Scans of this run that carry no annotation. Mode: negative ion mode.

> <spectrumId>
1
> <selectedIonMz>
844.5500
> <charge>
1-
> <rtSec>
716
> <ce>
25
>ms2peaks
784.6095  29
776.5635  38
757.5766  10
464.3172  15
329.2501  100
307.2595  7
306.2530  14
305.2504  13
295.2658  10
285.2595  18
284.2684  7
283.2655  7
281.2498  37
152.9958  9
//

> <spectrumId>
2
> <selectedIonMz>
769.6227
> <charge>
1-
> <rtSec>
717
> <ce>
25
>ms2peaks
769.6298  100
481.3188  3
480.3156  4
321.2829  3
309.2798  7
306.2533  58
305.2498  66
284.2687  16
283.2654  21
282.2537  3
281.2492  15
168.0429  39
140.0121  4
78.9582  16
//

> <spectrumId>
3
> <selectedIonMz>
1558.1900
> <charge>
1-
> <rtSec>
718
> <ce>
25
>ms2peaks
770.5774  4
745.5667  3
744.5594  38
718.5335  2
665.2447  2
480.3141  3
395.8340  2
309.2815  11
296.2673  2
283.2650  31
282.2541  3
281.2497  100
255.2346  8
140.0116  2
//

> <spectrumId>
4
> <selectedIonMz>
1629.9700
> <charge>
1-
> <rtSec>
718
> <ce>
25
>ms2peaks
679.1206  18
291.0948  15
290.0888  100
281.2513  30
239.8294  14
215.8049  15
168.3499  13
154.0500  23
142.0500  15
112.4019  13
101.0239  13
89.0236  15
87.0080  75
85.9987  13
//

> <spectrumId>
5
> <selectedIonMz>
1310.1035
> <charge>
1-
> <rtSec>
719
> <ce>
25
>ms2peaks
744.5581  42
309.2791  6
283.2650  32
281.2498  100
280.9301  4
140.0117  6
103.9767  5
//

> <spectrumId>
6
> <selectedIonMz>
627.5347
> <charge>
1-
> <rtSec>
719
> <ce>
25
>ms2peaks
514.4918  94
294.0497  99
157.9236  96
146.6739  83
99.7684  86
90.3040  100
//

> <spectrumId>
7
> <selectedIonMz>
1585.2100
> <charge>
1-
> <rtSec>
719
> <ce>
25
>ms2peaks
771.5786  6
770.5753  4
745.5588  25
744.5556  23
744.4209  3
480.3135  4
310.2856  5
309.2801  13
284.2682  9
283.2649  26
282.2521  26
281.2498  100
281.2142  5
196.0383  4
//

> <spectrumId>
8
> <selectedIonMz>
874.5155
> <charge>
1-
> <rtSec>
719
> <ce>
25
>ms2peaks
874.5160  100
744.5565  3
564.2651  29
562.2484  14
447.1840  3
413.2230  6
411.2087  22
335.2991  3
298.0027  17
283.2650  13
281.2499  36
279.9910  5
196.0378  4
112.9845  3
//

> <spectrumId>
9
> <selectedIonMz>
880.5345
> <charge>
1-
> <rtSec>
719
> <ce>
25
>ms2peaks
834.5281  8
820.6245  8
812.5452  10
744.5576  71
508.3908  4
480.3131  5
439.0981  3
329.2502  18
309.2823  6
283.2650  34
281.2495  100
112.9851  9
//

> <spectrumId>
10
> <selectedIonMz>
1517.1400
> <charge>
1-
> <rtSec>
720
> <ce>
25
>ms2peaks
771.5794  15
770.5724  14
745.5608  14
744.5585  17
506.3258  2
480.3116  4
310.2838  10
309.2815  26
284.2692  6
283.2642  16
282.2528  26
281.2497  100
279.2856  2
140.0116  4
//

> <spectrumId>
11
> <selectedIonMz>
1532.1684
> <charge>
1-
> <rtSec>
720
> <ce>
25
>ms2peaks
1102.8879  2
746.5638  3
745.5667  8
744.5577  38
683.2684  2
480.3137  5
309.2817  4
284.2676  2
283.2650  33
282.2543  9
281.2496  100
255.2351  3
165.4423  2
102.1007  2
//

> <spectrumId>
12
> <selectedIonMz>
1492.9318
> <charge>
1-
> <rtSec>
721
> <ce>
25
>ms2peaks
1492.9241  22
747.5691  11
746.5640  30
745.5640  24
744.5565  13
290.0890  63
284.2685  21
283.2625  41
282.2529  68
281.2496  100
101.0237  9
100.0397  9
89.0238  8
87.0080  35
//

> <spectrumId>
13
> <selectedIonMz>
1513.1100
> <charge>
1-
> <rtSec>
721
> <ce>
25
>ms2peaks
1513.1031  2
1083.5436  1
745.5617  19
744.5582  20
481.3163  2
480.3140  4
462.2960  1
284.2694  9
283.2653  36
282.2532  29
281.2497  100
196.0391  2
140.0114  3
78.9584  3
//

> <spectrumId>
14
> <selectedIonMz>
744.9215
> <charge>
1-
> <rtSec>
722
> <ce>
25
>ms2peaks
480.3120  4
462.3025  1
284.2687  3
283.2653  32
282.2531  9
281.2496  100
196.0384  2
140.0114  3
//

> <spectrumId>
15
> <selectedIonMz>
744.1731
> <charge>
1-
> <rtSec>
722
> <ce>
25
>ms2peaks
480.3126  4
462.3003  1
283.2653  31
281.2496  100
196.0380  2
140.0115  2
//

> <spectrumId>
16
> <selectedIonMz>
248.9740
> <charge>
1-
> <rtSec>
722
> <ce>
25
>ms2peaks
248.9740  100
136.8574  1
//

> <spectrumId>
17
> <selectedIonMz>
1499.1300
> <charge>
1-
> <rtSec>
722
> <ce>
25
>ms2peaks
753.5685  29
752.5613  25
745.5621  26
744.5568  23
480.3145  6
334.2849  12
333.2825  42
307.2664  8
306.2535  14
305.2495  44
284.2678  6
283.2652  30
282.2522  25
281.2502  100
//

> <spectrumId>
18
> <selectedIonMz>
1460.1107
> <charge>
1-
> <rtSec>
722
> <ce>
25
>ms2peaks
1200.5902  2
744.5566  26
714.5467  22
677.8812  2
480.3186  2
451.4801  2
450.3013  3
350.7239  3
295.2653  15
283.2655  21
281.2495  100
267.2340  5
255.2333  4
196.0383  2
//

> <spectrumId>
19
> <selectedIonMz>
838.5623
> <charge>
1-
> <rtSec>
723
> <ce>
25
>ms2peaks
770.5750  36
528.0131  2
506.3306  3
309.2813  54
281.2496  100
230.7510  2
196.0385  2
155.0738  2
140.0113  4
123.9042  2
107.0886  2
102.8522  2
//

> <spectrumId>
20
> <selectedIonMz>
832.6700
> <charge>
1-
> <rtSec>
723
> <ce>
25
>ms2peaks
773.6009  2
772.6005  39
508.3423  4
357.2818  7
322.2848  2
321.2814  2
309.2812  7
283.2655  28
282.2525  3
281.2496  100
255.2338  10
224.0699  2
168.0429  8
78.9580  2
//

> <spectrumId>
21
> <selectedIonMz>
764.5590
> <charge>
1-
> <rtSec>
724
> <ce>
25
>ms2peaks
764.5632  18
742.6010  2
704.5624  8
478.3328  13
466.3399  3
460.3241  4
331.2661  7
317.2501  8
303.2339  100
298.2311  2
259.2446  7
255.2337  18
140.0114  2
128.8928  2
//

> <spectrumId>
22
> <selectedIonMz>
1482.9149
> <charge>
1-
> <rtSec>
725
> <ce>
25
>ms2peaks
1482.9259  20
926.4748  10
766.8544  10
744.0405  11
676.7639  12
367.0957  10
361.9489  10
306.0838  70
282.2531  29
281.2500  100
163.1026  9
158.0462  18
101.0237  13
87.0079  33
//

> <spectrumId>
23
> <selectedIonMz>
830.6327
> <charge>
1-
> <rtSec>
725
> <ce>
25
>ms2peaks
770.6143  79
506.3274  2
466.3320  9
448.3225  3
335.2980  4
321.2810  100
307.2654  9
295.2643  2
293.2497  6
282.2546  2
281.2496  56
279.2342  5
168.0431  8
78.9583  4
//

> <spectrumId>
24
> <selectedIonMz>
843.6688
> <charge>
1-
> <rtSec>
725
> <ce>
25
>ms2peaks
783.6414  100
756.5684  4
419.2584  2
337.3124  2
335.2976  2
310.2871  1
309.2814  1
306.2535  6
305.2485  8
284.2693  2
283.2652  3
168.0430  21
152.9952  5
78.9581  9
//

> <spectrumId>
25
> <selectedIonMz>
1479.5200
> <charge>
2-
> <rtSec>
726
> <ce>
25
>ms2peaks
2002.3250  19
879.6827  19
745.5605  58
744.5586  96
686.2855  17
290.0885  26
283.2652  23
282.2541  37
281.2493  100
221.2956  17
175.4943  17
104.4303  17
102.0164  17
83.1741  16
//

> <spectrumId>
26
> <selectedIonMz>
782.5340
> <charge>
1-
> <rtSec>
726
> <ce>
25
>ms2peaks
714.5474  8
480.3121  4
450.3022  1
333.2815  2
319.2653  100
309.2812  2
305.2493  22
297.2808  4
295.2649  3
283.2653  36
281.2497  21
267.2338  6
196.0379  2
140.0117  4
//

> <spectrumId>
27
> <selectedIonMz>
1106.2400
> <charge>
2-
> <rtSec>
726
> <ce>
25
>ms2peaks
1006.3009  17
745.5591  24
744.5580  50
329.3857  15
324.7015  15
298.2288  16
294.4038  16
290.0880  17
283.2672  29
281.2505  100
217.8283  17
114.2789  17
102.9446  16
98.7641  14
//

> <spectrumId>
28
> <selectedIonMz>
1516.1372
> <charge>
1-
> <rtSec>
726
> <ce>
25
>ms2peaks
1412.6921  1
770.5738  18
745.5588  2
744.5599  26
480.3105  2
404.9775  1
338.1875  1
309.2810  20
283.2651  23
282.2542  4
281.2495  100
253.2165  2
140.0121  2
82.4125  1
//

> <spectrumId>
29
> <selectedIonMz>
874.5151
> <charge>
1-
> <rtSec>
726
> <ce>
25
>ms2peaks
874.5149  100
564.2650  32
562.2473  16
413.2254  4
411.2078  20
298.0020  15
289.2516  3
283.2657  12
281.2498  38
279.9911  6
249.9713  2
223.9643  4
196.0378  4
112.9847  9
//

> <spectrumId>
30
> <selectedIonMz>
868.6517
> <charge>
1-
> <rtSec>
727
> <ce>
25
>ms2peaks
808.6274  46
781.5787  5
676.4154  3
494.3615  10
476.3500  3
428.9237  3
419.3488  3
359.2971  3
333.2812  6
331.2655  100
305.2493  13
152.9951  5
112.9849  19
78.9581  5
//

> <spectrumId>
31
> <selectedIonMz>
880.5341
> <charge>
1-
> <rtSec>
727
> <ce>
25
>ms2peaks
834.5347  8
820.8066  4
820.6247  7
744.5557  45
733.9578  4
480.3117  6
462.5341  4
347.2974  4
283.2664  29
281.2495  100
255.7680  4
215.7511  4
112.9848  8
108.0794  4
//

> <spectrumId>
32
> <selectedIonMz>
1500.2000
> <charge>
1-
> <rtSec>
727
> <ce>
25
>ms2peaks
1251.0570  4
754.5739  5
745.5601  4
744.5574  40
480.3131  4
394.2343  4
333.2822  4
306.2549  5
305.2498  6
301.9014  5
283.2652  25
282.2537  7
281.2498  100
140.0116  4
//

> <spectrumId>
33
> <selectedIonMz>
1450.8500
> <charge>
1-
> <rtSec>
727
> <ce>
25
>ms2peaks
554.0850  100
295.4468  95
274.8871  84
123.0877  88
110.4354  74
105.6324  84
97.5189  75
90.8208  74
//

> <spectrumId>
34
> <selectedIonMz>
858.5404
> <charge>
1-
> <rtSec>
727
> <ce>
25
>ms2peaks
798.6049  49
534.3579  2
508.3427  6
335.2968  6
309.2809  14
307.2654  100
283.2653  32
281.2495  32
279.2341  4
255.2342  4
253.2185  3
224.0700  2
168.0432  4
112.9848  2
//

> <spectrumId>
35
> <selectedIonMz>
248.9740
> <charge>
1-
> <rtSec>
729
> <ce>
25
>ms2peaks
248.9740  100
112.9850  4
//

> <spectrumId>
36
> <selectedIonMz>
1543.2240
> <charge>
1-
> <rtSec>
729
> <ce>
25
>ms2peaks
745.5595  4
744.5569  41
480.3102  5
474.5297  2
449.8177  2
309.2804  5
284.2682  2
283.2654  28
282.2525  4
281.2496  100
102.8235  1
95.0155  2
89.5679  2
78.9583  2
//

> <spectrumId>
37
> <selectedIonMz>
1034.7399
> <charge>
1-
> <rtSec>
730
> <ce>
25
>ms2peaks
1006.3057  8
988.7325  100
808.6723  17
664.6283  12
510.6571  8
420.3868  18
179.0562  67
161.0453  68
143.0342  24
131.0338  11
119.0342  20
113.0236  36
101.0237  65
89.0236  56
//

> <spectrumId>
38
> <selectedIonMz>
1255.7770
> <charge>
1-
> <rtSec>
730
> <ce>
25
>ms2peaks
1255.7726  100
642.5639  4
180.1758  4
106.0249  4
77.0238  4
//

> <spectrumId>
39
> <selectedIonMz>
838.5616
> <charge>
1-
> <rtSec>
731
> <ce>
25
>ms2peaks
838.5639  6
770.7205  7
770.5742  75
506.3280  7
335.2973  23
314.8197  5
309.2813  54
307.2655  59
283.2652  21
281.2822  8
281.2497  100
255.2337  12
253.2187  15
140.0116  6
//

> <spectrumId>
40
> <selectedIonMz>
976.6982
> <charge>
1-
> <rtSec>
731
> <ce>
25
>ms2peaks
930.6923  100
908.5396  21
606.5895  32
371.4536  15
335.0968  15
179.0566  34
174.9561  64
161.0454  31
119.0345  20
113.0237  39
101.0237  45
89.0234  63
//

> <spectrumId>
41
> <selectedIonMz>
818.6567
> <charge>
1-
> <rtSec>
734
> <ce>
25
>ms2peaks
758.6204  100
757.6158  6
494.3568  3
493.3524  4
492.3486  2
311.2884  3
310.2845  8
309.2812  11
283.2559  17
282.2530  44
281.2496  54
255.2339  9
168.0430  15
78.9582  5
//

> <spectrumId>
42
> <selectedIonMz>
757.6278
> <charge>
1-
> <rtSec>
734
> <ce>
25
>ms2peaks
757.6198  92
493.3518  7
492.3482  5
475.3421  3
474.3361  2
465.3233  1
310.2844  13
309.2811  14
282.2530  70
281.2496  100
224.0692  1
168.0429  27
78.9582  11
//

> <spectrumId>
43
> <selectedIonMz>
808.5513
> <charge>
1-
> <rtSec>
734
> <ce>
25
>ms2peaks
758.6193  9
756.5966  9
740.5621  34
436.2857  7
331.2659  19
321.2812  100
307.2667  10
305.2496  7
304.2379  4
303.2355  5
283.2559  4
281.2500  30
255.2337  4
89.0238  4
//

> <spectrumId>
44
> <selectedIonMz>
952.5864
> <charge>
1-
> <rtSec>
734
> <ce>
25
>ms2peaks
847.5689  4
793.3992  4
502.5993  3
262.7704  3
222.7681  4
184.8827  3
180.9733  7
112.9849  100
110.1173  3
79.9552  3
//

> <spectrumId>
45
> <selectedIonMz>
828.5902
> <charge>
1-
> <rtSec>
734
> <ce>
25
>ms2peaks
828.6024  35
782.6519  17
768.5897  12
620.5947  15
518.3660  26
335.2968  15
327.2346  100
307.2635  9
293.2514  25
283.2424  44
281.2499  22
279.2344  15
101.0236  8
89.0239  9
//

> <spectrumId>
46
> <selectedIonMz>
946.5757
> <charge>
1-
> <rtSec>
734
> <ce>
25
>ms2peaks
368.0859  4
225.2479  4
180.9359  4
174.9559  100
146.9609  32
//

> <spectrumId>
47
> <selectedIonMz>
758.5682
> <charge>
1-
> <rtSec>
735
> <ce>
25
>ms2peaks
494.3513  5
493.3503  5
492.3481  3
310.2854  7
309.2810  47
297.2808  8
283.2563  29
282.2531  68
281.2497  100
269.2493  14
255.2339  39
169.0465  5
168.0430  37
78.9582  18
//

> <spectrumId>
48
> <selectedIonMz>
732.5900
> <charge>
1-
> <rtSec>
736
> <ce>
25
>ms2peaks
732.5907  20
494.3640  6
480.3129  1
476.3541  3
297.2805  1
283.2654  9
269.2496  26
256.2354  1
255.2337  100
//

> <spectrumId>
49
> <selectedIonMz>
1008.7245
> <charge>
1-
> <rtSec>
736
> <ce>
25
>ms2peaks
962.7111  76
301.9476  61
240.9471  29
203.8150  29
179.0554  54
161.0438  38
123.9167  25
112.9847  100
//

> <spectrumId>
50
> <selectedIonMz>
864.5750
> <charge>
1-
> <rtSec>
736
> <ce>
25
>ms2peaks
864.5710  14
796.5939  48
688.5286  9
529.7144  8
502.4781  8
335.2968  100
281.2499  67
279.2335  15
//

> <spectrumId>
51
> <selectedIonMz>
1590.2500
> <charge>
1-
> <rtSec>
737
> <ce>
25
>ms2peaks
758.6117  62
757.6194  84
756.5942  34
665.7071  7
553.3988  11
372.6443  7
309.2803  17
291.9698  7
282.2537  22
281.2497  100
255.2338  21
120.9050  8
//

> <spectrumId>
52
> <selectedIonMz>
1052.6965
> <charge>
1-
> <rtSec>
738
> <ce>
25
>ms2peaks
1052.6970  100
889.9658  3
850.3624  3
768.3419  3
543.5081  3
457.5139  3
440.1659  3
323.8281  3
98.0056  2
//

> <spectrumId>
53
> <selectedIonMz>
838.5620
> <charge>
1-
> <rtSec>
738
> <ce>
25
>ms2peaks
778.6047  8
770.5699  45
769.0010  6
418.9566  8
349.3140  14
309.2813  20
307.2653  100
303.2318  11
283.2646  36
281.2489  62
279.2337  9
267.2327  9
255.2332  12
253.2194  10
//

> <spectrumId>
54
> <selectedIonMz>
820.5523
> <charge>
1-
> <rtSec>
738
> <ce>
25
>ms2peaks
760.6172  75
752.5620  25
464.3165  11
311.2875  13
310.2846  37
309.2812  29
305.2498  100
303.2337  13
283.2583  9
282.2531  16
281.2489  13
257.2406  6
256.2372  21
255.2337  27
//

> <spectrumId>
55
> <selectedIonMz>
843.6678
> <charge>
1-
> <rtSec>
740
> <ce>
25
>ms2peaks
784.6292  1
783.6398  100
336.3006  5
335.2971  6
310.2848  4
309.2807  6
308.2701  2
307.2658  3
306.2531  2
305.2493  2
282.2523  2
281.2491  4
168.0429  18
78.9581  7
//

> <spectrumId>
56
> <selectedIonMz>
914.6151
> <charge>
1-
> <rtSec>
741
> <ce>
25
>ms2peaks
778.5845  11
331.2675  16
144.1843  11
112.9850  100
//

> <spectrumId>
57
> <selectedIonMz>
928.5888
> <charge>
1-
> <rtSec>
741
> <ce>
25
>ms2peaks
213.7685  18
180.9731  6
131.1960  5
112.9850  100
//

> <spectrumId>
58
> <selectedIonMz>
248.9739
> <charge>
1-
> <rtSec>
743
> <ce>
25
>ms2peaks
248.9740  100
242.2712  1
152.0892  1
112.9849  4
//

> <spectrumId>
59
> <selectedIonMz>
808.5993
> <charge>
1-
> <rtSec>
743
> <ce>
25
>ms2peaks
758.6112  43
522.3971  8
423.4659  7
403.7021  7
335.2968  93
331.2657  10
321.2821  8
309.2813  18
307.2657  10
305.2481  8
303.2335  50
293.2503  8
291.2340  7
281.2496  100
//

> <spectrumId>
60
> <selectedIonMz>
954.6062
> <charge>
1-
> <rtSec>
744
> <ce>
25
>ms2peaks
325.9816  7
217.8240  5
180.9728  9
151.1398  5
124.8964  4
112.9849  100
108.1402  5
97.9652  5
//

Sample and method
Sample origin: Homo sapiens
MS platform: ABI Sciex 6600 TripleTOF
Sample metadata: strain: PLC/PRF/5 (PLC) hepatocellular carcinoma cell line; genotype: circLARP2 knockout; material: Cultured cells; chromatography: HILIC; ACQUITY UPLC BEH Amide (100 x 2.1mm,1.7um)
Study: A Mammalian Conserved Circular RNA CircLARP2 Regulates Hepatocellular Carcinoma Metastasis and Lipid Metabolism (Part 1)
